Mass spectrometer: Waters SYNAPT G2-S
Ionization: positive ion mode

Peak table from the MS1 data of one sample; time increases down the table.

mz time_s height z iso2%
673.4224 504 5.7e4 2 -
695.4348 504 4.4e4 2 -
471.2869 504 2.1e4 3 -
485.9623 504 2.0e4 3 -
564.0102 504 1.8e4 3 -
549.6697 504 1.8e4 3 -
456.6113 504 1.7e4 - -
578.6858 504 1.5e4 3 -
692.9573 504 1.2e4 - -
681.4122 504 1.2e4 2 -
812.5099 504 1.2e4 2 -
671.4462 504 1.1e4 - -
662.4296 504 1.1e4 - -
684.4432 504 8.6e3 - -
562.3555 504 7.3e3 - -
703.4240 504 7.2e3 2 -
656.7329 504 6.2e3 - -
554.6640 504 5.6e3 - -
706.4562 504 5.6e3 - -
671.4109 504 5.0e3 3 -
577.3651 504 4.5e3 - -
115.9644 504 3.8e3 - -
555.3302 504 3.5e3 - -
806.5699 504 3.4e3 - -
679.4358 504 3.1e3 - -
771.4712 504 2.3e3 - -
629.3965 509 8.4e4 2 -
651.4085 509 6.3e4 2 -
512.3245 509 5.1e4 - -
746.4699 509 3.5e4 2 -
494.3231 509 3.4e4 - -
519.9848 509 2.9e4 3 -
505.6440 509 2.4e4 - -
768.4824 509 2.3e4 2 -
534.6593 509 2.1e4 3 -
598.0327 509 1.8e4 3 -
612.7090 509 1.2e4 3 -
790.4960 509 1.2e4 2 -
766.0040 509 8.6e3 - -
642.3918 509 7.6e3 - -
627.3825 509 7.5e3 3 -
635.4011 509 5.2e3 - -
757.4919 509 4.1e3 - -
625.7318 509 3.5e3 - -
705.7660 509 2.9e3 - -
585.3700 512 8.7e4 2 -
607.3834 512 7.8e4 2 -
569.3436 512 6.1e4 - -
702.4438 512 5.7e4 2 -
724.4564 512 4.6e4 2 -
490.6337 512 2.6e4 3 -
568.6823 512 2.5e4 3 -
554.0069 512 2.4e4 3 -
475.9589 512 2.3e4 3 -
699.9646 512 1.9e4 - -
583.3575 512 1.8e4 3 -
710.4314 512 1.3e4 - -
691.4514 512 1.2e4 - -
552.3597 512 1.1e4 - -
646.7306 512 8.6e3 3 -
661.7380 512 5.7e3 - -
581.7040 512 5.5e3 - -
594.3588 512 5.2e3 - -
755.4642 512 4.7e3 - -
690.7566 512 4.1e3 - -
584.3594 512 4.0e3 - -
281.1841 512 2.7e3 - -
544.3378 517 3.7e5 - -
680.4296 517 5.7e4 2 -
184.0738 517 3.8e4 - -
775.4895 517 3.2e4 2 -
797.5028 517 2.2e4 2 -
523.3454 517 2.2e4 - -
677.9513 517 1.9e4 - -
539.3314 517 1.7e4 3 -
819.5163 517 1.3e4 - -
564.3583 517 1.2e4 - -
617.3815 517 1.0e4 3 -
461.2819 517 9.1e3 - -
632.0556 517 9.1e3 3 -
805.4942 517 5.5e3 - -
145.1227 517 4.7e3 - -
689.4183 517 4.5e3 - -
189.1488 517 3.1e3 - -
696.0953 517 2.6e3 - -
303.1968 517 2.2e3 - -
636.4030 521 9.6e4 2 -
658.4163 521 7.3e4 2 -
541.3435 521 5.1e4 1 -
731.4633 521 4.9e4 2 -
753.4757 521 3.9e4 2 -
509.9806 521 3.2e4 3 -
573.3535 521 2.7e4 3 -
524.6555 521 2.5e4 - -
633.9251 521 2.4e4 - -
588.0290 521 2.3e4 3 -
666.4082 521 1.9e4 1 -
644.3913 521 1.9e4 - -
602.7049 521 1.4e4 3 -
625.4119 521 1.3e4 - -
750.9964 521 1.2e4 - -
651.7369 521 9.9e3 - -
848.5358 521 9.4e3 2 -
666.0771 521 7.4e3 - -
742.4816 521 7.1e3 - -
640.3921 521 5.5e3 - -
601.0517 521 5.4e3 - -
681.0874 521 5.4e3 - -
762.4698 521 5.1e3 - -
664.4274 521 4.3e3 - -
203.1644 521 3.7e3 - -
829.5110 521 2.9e3 - -
592.3770 525 8.9e4 - -
614.3899 525 8.2e4 2 -
709.4498 525 6.5e4 2 -
622.3823 525 3.0e4 1 -
558.6781 525 2.9e4 3 -
544.0033 525 2.8e4 - -
804.5097 525 2.0e4 - -
707.4729 525 1.7e4 - -
622.0508 525 1.6e4 - -
728.9851 525 1.6e4 - -
826.5249 525 1.6e4 2 -
600.3650 525 1.5e4 - -
717.4383 525 1.4e4 - -
636.7268 525 1.1e4 3 -
620.3997 525 9.4e3 - -
696.4234 525 6.2e3 - -
741.4585 525 4.8e3 - -
719.4456 525 4.3e3 - -
595.3693 525 4.1e3 - -
657.0675 525 3.9e3 - -
700.7664 525 3.6e3 - -
124.9646 525 3.5e3 - -
729.4482 525 3.4e3 - -
582.3540 525 3.3e3 - -
235.1544 525 2.6e3 - -
665.4236 530 8.4e4 2 -
687.4371 530 5.9e4 - -
782.4966 530 2.7e4 2 -
547.3557 530 2.7e4 - -
529.6621 530 2.3e4 - -
592.7006 530 2.0e4 3 -
607.7096 530 1.5e4 - -
654.4284 530 1.5e4 - -
674.4129 530 9.6e3 - -
670.7504 530 7.8e3 3 -
656.0742 530 7.7e3 3 -
771.5024 530 7.3e3 - -
685.4216 530 6.6e3 3 -
159.1383 530 5.9e3 - -
605.7227 530 5.8e3 - -
596.3677 530 5.3e3 - -
496.3384 534 2.6e6 - -
519.3248 534 1.4e5 - -
738.4714 534 4.3e4 1 -
644.4135 534 2.0e4 - -
735.9930 534 1.7e4 2 -
578.0252 534 1.5e4 3 -
641.3991 534 9.2e3 3 -
769.4775 534 8.6e3 - -
725.4389 534 4.7e3 - -
649.4217 534 4.2e3 - -
640.0792 534 3.7e3 - -
693.4427 534 3.6e3 - -
131.1070 534 2.6e3 - -
710.1076 534 2.5e3 - -
599.3855 539 5.9e4 1 -
694.4448 539 5.5e4 2 -
621.3984 539 5.3e4 2 -
716.4574 539 3.9e4 - -
811.5170 539 1.8e4 - -
597.3734 539 1.6e4 3 -
612.0484 539 1.4e4 3 -
702.4330 539 1.3e4 - -
626.7230 539 8.0e3 3 -
629.8868 539 7.9e3 - -
607.8729 539 6.3e3 - -
676.0827 539 5.5e3 - -
625.0710 539 4.9e3 - -
668.4287 539 4.9e3 - -
618.3777 539 4.8e3 - -
522.3543 542 1.4e6 - -
672.4317 542 5.3e4 2 -
767.4907 542 2.7e4 2 -
789.5047 542 2.1e4 - -
582.6973 542 1.2e4 - -
680.9190 542 8.1e3 - -
646.0696 542 7.9e3 3 -
675.4190 542 7.3e3 - -
660.7451 542 6.6e3 3 -
752.4787 542 6.0e3 - -
650.4190 547 4.3e4 - -
723.4648 547 3.5e4 - -
745.4785 547 2.8e4 1 -
631.3938 547 1.0e4 3 -
637.3920 547 9.7e3 - -
658.9068 547 7.8e3 2 -
775.4786 547 6.8e3 2 -
753.9654 547 6.6e3 - -
